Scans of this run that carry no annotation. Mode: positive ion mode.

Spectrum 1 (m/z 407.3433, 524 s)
              Peak                m/z Relative intensity
========================================================
                 1           134.1086                 92
                 2           183.0574                 87
                 3           184.0744                281
                 4           251.2172                 87
                 5           260.1420                 89
                 6           264.2699                195
                 7           265.2746                 78
                 8           319.3167                 81
                 9           363.3263                138
                10           386.3526                 87
                11           405.1390                 92
                12           405.2965                279
                13           405.3905                 76
                14           407.3397                999

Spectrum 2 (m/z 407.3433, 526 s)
              Peak                m/z Relative intensity
========================================================
                 1            95.0867                 82
                 2           135.0957                 73
                 3           165.1517                 63
                 4           174.1481                 84
                 5           182.0818                 78
                 6           183.0898                100
                 7           184.0763                367
                 8           198.1232                 69
                 9           256.8344                 65
                10           264.2683                172
                11           361.2661                 83
                12           378.2612                 63
                13           390.2309                 64
                14           407.3414                999

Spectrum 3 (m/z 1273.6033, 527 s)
              Peak                m/z Relative intensity
========================================================
                 1           184.0712                 74
                 2           338.6653                 47
                 3           366.1407                 55
                 4           433.1546                 43
                 5           466.5484                 38
                 6           576.1236                 38
                 7           579.8942                 41
                 8           581.2432                 88
                 9           582.2507                 44
                10           603.5281                 38
                11           636.5063                 41
                12           637.3056                999
                13           638.3087                388
                14           639.3142                106

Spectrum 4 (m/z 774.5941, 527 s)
              Peak                m/z Relative intensity
========================================================
                 1            83.0495                 56
                 2           133.0852                 89
                 3           177.1112                149
                 4           184.0728                999
                 5           185.0776                101
                 6           221.1375                 90
                 7           247.1788                 53
                 8           264.2584                 76
                 9           319.1996                 58
                10           392.2967                 62
                11           441.2719                 67
                12           494.5673                 65
                13           659.2766                 59
                14           774.5890                 61

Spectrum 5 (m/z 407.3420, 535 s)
              Peak                m/z Relative intensity
========================================================
                 1            79.0535                 69
                 2           120.0785                 59
                 3           121.0817                 91
                 4           124.0914                 58
                 5           166.0674                 78
                 6           182.0830                 90
                 7           184.0723                 87
                 8           195.0934                117
                 9           197.1032                 58
                10           264.2726                106
                11           333.3163                 58
                12           405.2907                105
                13           405.3276                 69
                14           407.3422                999

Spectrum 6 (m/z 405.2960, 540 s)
              Peak                m/z Relative intensity
========================================================
                 1            93.0737                706
                 2            95.0846                555
                 3           118.0830                531
                 4           149.0006                500
                 5           151.1484                491
                 6           161.1400                491
                 7           166.1057                563
                 8           182.0822                999
                 9           184.0738                856
                10           217.1222                500
                11           241.0416                817
                12           296.1660                516
                13           336.8199                611
                14           405.2997                611

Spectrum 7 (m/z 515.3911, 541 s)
              Peak                m/z Relative intensity
========================================================
                 1            95.0885                172
                 2            97.0682                165
                 3           118.0809                231
                 4           133.0995                165
                 5           140.0758                160
                 6           180.0895                191
                 7           180.1802                160
                 8           221.2341                172
                 9           276.2078                189
                10           395.3519                165
                11           465.4408                187
                12           512.5723                226
                13           513.5179                216
                14           515.3932                999

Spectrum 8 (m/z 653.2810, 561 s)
              Peak                m/z Relative intensity
========================================================
                 1           133.0905                200
                 2           189.1613                373
                 3           264.2650                297
                 4           329.0903                243
                 5           353.0023                203
                 6           354.0086                294
                 7           385.1596                249
                 8           409.0581                578
                 9           541.1530                449
                10           543.1628                355
                11           597.2175                971
                12           598.2213                446
                13           599.2206                231
                14           653.2864                999

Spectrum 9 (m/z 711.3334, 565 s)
              Peak                m/z Relative intensity
========================================================
                 1            89.0751                126
                 2           110.1072                114
                 3           116.0122                128
                 4           340.3186                120
                 5           523.4688                178
                 6           541.1566                232
                 7           542.1626                141
                 8           566.5510                999
                 9           567.5515                570
                10           568.5515                365
                11           597.2263                460
                12           598.2195                133
                13           653.2835                539
                14           675.2644                152

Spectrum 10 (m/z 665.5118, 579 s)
              Peak                m/z Relative intensity
========================================================
                 1            95.0842                162
                 2           101.0727                198
                 3           239.2349                250
                 4           252.2667                164
                 5           253.2715                270
                 6           264.2669                657
                 7           309.2388                169
                 8           504.4674                160
                 9           522.4900                808
                10           523.4731                999
                11           524.5012                736
                12           525.5030                160
                13           630.6463                162
                14           662.6317                162

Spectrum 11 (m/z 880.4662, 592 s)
              Peak                m/z Relative intensity
========================================================
                 1           146.0624                 26
                 2           184.0731                152
                 3           223.0496                 24
                 4           258.1472                 62
                 5           260.1650                999
                 6           260.2238                 27
                 7           261.1667                293
                 8           263.2003                 25
                 9           335.1793                 24
                10           494.5626                 25
                11           509.1792                 51
                12           605.5455                 28
                13           621.3046                 80
                14           622.3133                 42

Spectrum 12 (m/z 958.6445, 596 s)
              Peak                m/z Relative intensity
========================================================
                 1           102.0542                 96
                 2           103.1213                 99
                 3           184.0755                144
                 4           265.1126                111
                 5           335.1757                143
                 6           425.3903                123
                 7           482.5265                279
                 8           483.5333                125
                 9           509.1791                220
                10           565.2423                213
                11           566.2450                 97
                12           621.3076                999
                13           622.3145                505
                14           623.3074                140

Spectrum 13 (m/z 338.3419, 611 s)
              Peak                m/z Relative intensity
========================================================
                 1            72.9140                715
                 2            86.0767                607
                 3            86.0988                637
                 4            88.0738                999
                 5            94.0681                646
                 6           114.1317                598
                 7           135.1145                627
                 8           145.1035                598
                 9           174.1144                705
                10           184.0761                979
                11           245.2299                637
                12           251.1328                744
                13           265.2977                783
                14           284.2958                793

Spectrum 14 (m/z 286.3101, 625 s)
              Peak                m/z Relative intensity
========================================================
                 1           107.0476                 77
                 2           146.0599                164
                 3           146.0904                 79
                 4           147.0674                200
                 5           174.0516                 83
                 6           175.0619                999
                 7           186.0560                217
                 8           187.1053                 75
                 9           188.0705                303
                10           190.0835                 87
                11           229.1767                 64
                12           240.2335                 99
                13           284.2868                 79
                14           286.3076                106

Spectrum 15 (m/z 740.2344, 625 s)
              Peak                m/z Relative intensity
========================================================
                 1           164.0088                 95
                 2           184.0723                999
                 3           185.0769                237
                 4           186.0803                117
                 5           449.0916                 71
                 6           599.5001                103
                 7           601.5155                231
                 8           602.5255                 99
                 9           603.5323                295
                10           699.2045                538
                11           700.2094                290
                12           701.2048                569
                13           702.2069                120
                14           738.5010                 72

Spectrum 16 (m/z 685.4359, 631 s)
              Peak                m/z Relative intensity
========================================================
                 1            93.0699                149
                 2           147.1142                149
                 3           166.0978                144
                 4           199.1260                144
                 5           325.2797                169
                 6           403.3484                144
                 7           405.4150                146
                 8           431.3607                151
                 9           479.4264                158
                10           493.2654                149
                11           527.3794                169
                12           609.3923                203
                13           682.6591                146
                14           685.4402                999

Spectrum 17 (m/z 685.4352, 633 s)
              Peak                m/z Relative intensity
========================================================
                 1           133.0870                 84
                 2           139.1551                 99
                 3           184.0753                 69
                 4           273.0685                 91
                 5           276.1617                 79
                 6           286.3119                 73
                 7           307.1898                 81
                 8           347.3087                 82
                 9           407.2902                 69
                10           665.4558                119
                11           666.4646                101
                12           683.3818                 87
                13           683.7341                 72
                14           685.4343                999

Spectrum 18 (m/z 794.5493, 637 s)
              Peak                m/z Relative intensity
========================================================
                 1           129.1015                 78
                 2           130.0959                 89
                 3           130.1594                 82
                 4           184.0735                999
                 5           185.0762                 77
                 6           214.1922                 67
                 7           439.1959                 74
                 8           551.3320                175
                 9           607.3926                401
                10           608.3916                100
                11           609.4067                105
                12           663.4514                273
                13           664.4567                180
                14           665.4673                107

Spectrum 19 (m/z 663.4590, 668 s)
              Peak                m/z Relative intensity
========================================================
                 1           174.1532                 96
                 2           252.2666                282
                 3           253.2701                142
                 4           263.8517                106
                 5           264.2684                999
                 6           282.2778                432
                 7           292.3011                116
                 8           495.2564                225
                 9           521.4552                289
                10           522.4604                 98
                11           648.6298                115
                12           660.6470                210
                13           661.4335                 94
                14           663.4655                120

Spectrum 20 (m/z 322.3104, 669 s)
              Peak                m/z Relative intensity
========================================================
                 1           110.0580                254
                 2           121.0609                 79
                 3           124.0869                 76
                 4           150.0654                 72
                 5           158.0738                 73
                 6           164.1161                 73
                 7           197.0975                 76
                 8           201.1620                 73
                 9           232.1871                 84
                10           239.1322                 79
                11           240.1241                 75
                12           250.2131                 84
                13           282.8714                 72
                14           322.3101                999

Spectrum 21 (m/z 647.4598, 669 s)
              Peak                m/z Relative intensity
========================================================
                 1           177.1275                190
                 2           252.2697                603
                 3           264.2664                999
                 4           265.2717                320
                 5           282.2783                305
                 6           283.2786                162
                 7           291.1114                158
                 8           297.2106                149
                 9           385.2284                283
                10           441.2908                203
                11           632.6390                205
                12           644.5146                160
                13           645.4656                214
                14           647.4543                885

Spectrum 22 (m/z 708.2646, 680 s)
              Peak                m/z Relative intensity
========================================================
                 1           184.0718                302
                 2           566.5582                101
                 3           608.3923                130
                 4           663.4533                166
                 5           664.4578                116
                 6           667.2357                999
                 7           668.2383                491
                 8           669.2406                326
                 9           670.2385                270
                10           706.4725                136
                11           706.4790                102
                12           706.5599                126
                13           706.5967                106
                14           708.2617                599

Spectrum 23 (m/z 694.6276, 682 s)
              Peak                m/z Relative intensity
========================================================
                 1           101.0568                153
                 2           264.2679                132
                 3           286.3072                185
                 4           301.1444                149
                 5           485.3647                134
                 6           490.3761                158
                 7           491.3828                151
                 8           550.5367                222
                 9           551.5078                179
                10           652.5275                136
                11           690.6874                187
                12           691.4920                166
                13           691.7789                245
                14           694.6254                999

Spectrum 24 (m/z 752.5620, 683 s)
              Peak                m/z Relative intensity
========================================================
                 1           119.0845                340
                 2           146.9820                331
                 3           184.0741                999
                 4           260.1652                461
                 5           361.2745                846
                 6           362.2841                430
                 7           392.2917                830
                 8           612.5476                375
                 9           667.2411                563
                10           669.2369                623
                11           709.3818                500
                12           710.3896                334
                13           711.3831                630
                14           752.5650                614

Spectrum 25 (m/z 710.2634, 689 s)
              Peak                m/z Relative intensity
========================================================
                 1           184.0714                 54
                 2           573.4808                 45
                 3           663.4549                 72
                 4           667.2388                999
                 5           668.2418                521
                 6           669.2373                638
                 7           670.2378                178
                 8           671.2748                 45
                 9           672.6868                 47
                10           685.2478                 54
                11           708.2662                508
                12           708.4918                 52
                13           708.6376                 56
                14           710.2635                250

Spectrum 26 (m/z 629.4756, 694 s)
              Peak                m/z Relative intensity
========================================================
                 1           104.1046                182
                 2           125.0853                258
                 3           217.0460                182
                 4           232.1809                187
                 5           260.1578                221
                 6           277.1203                187
                 7           317.2180                210
                 8           337.2287                196
                 9           373.2259                267
                10           515.4235                216
                11           542.6525                190
                12           627.5071                321
                13           627.5690                321
                14           629.4714                999

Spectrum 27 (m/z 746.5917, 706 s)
              Peak                m/z Relative intensity
========================================================
                 1           184.0730                999
                 2           185.0822                285
                 3           280.2971                153
                 4           283.2568                148
                 5           286.3262                176
                 6           429.4648                364
                 7           494.5635                197
                 8           603.5330                879
                 9           604.5416                688
                10           605.5503                774
                11           606.5504                310
                12           710.3838                197
                13           743.5901                223
                14           744.5767                283

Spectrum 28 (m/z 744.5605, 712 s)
              Peak                m/z Relative intensity
========================================================
                 1            82.0728                160
                 2            85.1022                148
                 3           109.0998                172
                 4           120.9676                140
                 5           133.1030                150
                 6           139.0903                158
                 7           184.0734                999
                 8           308.3031                152
                 9           494.5664                218
                10           603.5344                681
                11           604.5420                372
                12           605.5508                795
                13           606.5595                307
                14           742.5580                202

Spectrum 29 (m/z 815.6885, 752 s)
              Peak                m/z Relative intensity
========================================================
                 1           112.8862                 68
                 2           184.0740                999
                 3           207.9988                 87
                 4           252.2649                 72
                 5           264.2688                334
                 6           308.2747                 69
                 7           605.6082                104
                 8           616.6027                140
                 9           617.6094                 84
                10           634.6060                 97
                11           635.6157                 71
                12           796.6708                 62
                13           798.6662                 71
                14           815.6906                 79

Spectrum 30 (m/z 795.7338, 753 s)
              Peak                m/z Relative intensity
========================================================
                 1            91.0540                 84
                 2           130.1672                 82
                 3           164.0093                 74
                 4           184.0737                491
                 5           185.0785                113
                 6           260.1656                999
                 7           261.1659                231
                 8           265.2602                 74
                 9           288.1965                247
                10           314.2178                 86
                11           508.5461                173
                12           509.5417                 87
                13           513.3685                 85
                14           793.4911                 79

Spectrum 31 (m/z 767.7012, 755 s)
              Peak                m/z Relative intensity
========================================================
                 1           175.1001                 84
                 2           184.0744                306
                 3           185.0737                 88
                 4           232.1328                 92
                 5           259.1396                109
                 6           260.1639                999
                 7           261.1667                208
                 8           286.1795                164
                 9           287.1806                 97
                10           288.1945                548
                11           342.3259                 84
                12           480.5153                130
                13           628.5339                160
                14           643.5298                 94

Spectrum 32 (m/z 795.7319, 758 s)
              Peak                m/z Relative intensity
========================================================
                 1           184.0718                517
                 2           208.1143                 83
                 3           260.1639                999
                 4           261.1680                230
                 5           286.1804                125
                 6           287.1817                 76
                 7           288.1938                154
                 8           314.2123                141
                 9           337.2754                 93
                10           481.5047                 75
                11           494.5642                110
                12           508.5476                175
                13           641.5090                 75
                14           651.5236                 69

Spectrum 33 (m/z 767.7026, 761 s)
              Peak                m/z Relative intensity
========================================================
                 1           184.0724                402
                 2           260.1643                999
                 3           261.1654                163
                 4           286.1815                 95
                 5           288.1974                161
                 6           341.3163                 92
                 7           480.5136                199
                 8           481.5171                 78
                 9           494.5695                 88
                10           578.5220                 70
                11           623.5034                 72
                12           627.5325                111
                13           628.5356                 74
                14           629.5455                 94

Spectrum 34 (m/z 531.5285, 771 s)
              Peak                m/z Relative intensity
========================================================
                 1            95.0858                472
                 2           109.0770                398
                 3           124.0852                898
                 4           151.0679                432
                 5           193.0911                459
                 6           207.1147                405
                 7           242.2716                459
                 8           248.2015                425
                 9           283.2626                500
                10           402.2073                412
                11           528.5500                999
                12           529.3654                641
                13           529.4257                506
                14           529.5535                742

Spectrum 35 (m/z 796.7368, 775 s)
              Peak                m/z Relative intensity
========================================================
                 1           161.2058                 48
                 2           184.0732                394
                 3           260.1645                999
                 4           261.1697                220
                 5           285.1730                 53
                 6           286.1820                163
                 7           288.1948                211
                 8           289.1915                 64
                 9           482.5278                 67
                10           508.5504                100
                11           510.5482                 61
                12           620.6369                 75
                13           735.5283                 53
                14           737.5405                 65

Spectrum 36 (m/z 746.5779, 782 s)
              Peak                m/z Relative intensity
========================================================
                 1           117.0888                 87
                 2           184.0738                999
                 3           185.0718                180
                 4           195.0064                 78
                 5           211.1670                 81
                 6           495.5614                104
                 7           560.5161                 80
                 8           561.4847                 90
                 9           577.4238                 82
                10           603.1197                 85
                11           603.5346                254
                12           604.5349                104
                13           605.5450                209
                14           606.5504                162

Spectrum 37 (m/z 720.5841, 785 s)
              Peak                m/z Relative intensity
========================================================
                 1           125.0034                 72
                 2           183.1218                 74
                 3           184.0726                999
                 4           185.0737                 81
                 5           186.0754                 79
                 6           213.1135                 87
                 7           265.2495                 80
                 8           376.3224                135
                 9           508.5457                112
                10           577.5195                243
                11           578.5185                 70
                12           614.6192                 77
                13           718.8108                142
                14           720.5817                102

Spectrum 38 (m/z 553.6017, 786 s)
              Peak                m/z Relative intensity
========================================================
                 1           109.0686                106
                 2           255.2849                100
                 3           268.3023                103
                 4           270.2774                 95
                 5           282.3138                197
                 6           284.2888                 98
                 7           311.2955                102
                 8           492.5535                 91
                 9           493.5428                133
                10           508.5460                999
                11           509.5492                568
                12           510.5522                191
                13           550.6300                415
                14           551.6325                372

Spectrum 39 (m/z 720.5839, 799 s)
              Peak                m/z Relative intensity
========================================================
                 1           177.1120                 54
                 2           184.0738                999
                 3           214.1194                 60
                 4           253.0073                 63
                 5           264.2682                164
                 6           282.2884                 63
                 7           295.0051                 60
                 8           360.3021                 55
                 9           494.5637                 57
                10           496.3308                 58
                11           576.5279                 70
                12           577.5145                152
                13           578.5281                 88
                14           609.7667                 63

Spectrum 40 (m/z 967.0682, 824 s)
              Peak                m/z Relative intensity
========================================================
                 1           221.0296                142
                 2           390.1719                 96
                 3           392.8780                124
                 4           452.9099                 99
                 5           617.9161                103
                 6           749.5572                101
                 7           793.3345                106
                 8           850.0042                147
                 9           922.0038                999
                10           922.1418                133
                11           922.7019                129
                12           923.0065                521
                13           923.1441                124
                14           960.7350                120

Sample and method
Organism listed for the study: Pseudomonas aeruginosa group
Acquired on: maXis
Study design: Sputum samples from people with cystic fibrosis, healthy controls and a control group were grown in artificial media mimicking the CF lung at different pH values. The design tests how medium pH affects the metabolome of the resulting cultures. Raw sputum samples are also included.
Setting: pH 8
Material: sputum culture in artificial CF medium
Health: cystic fibrosis
Study: WinCF pH Experiments
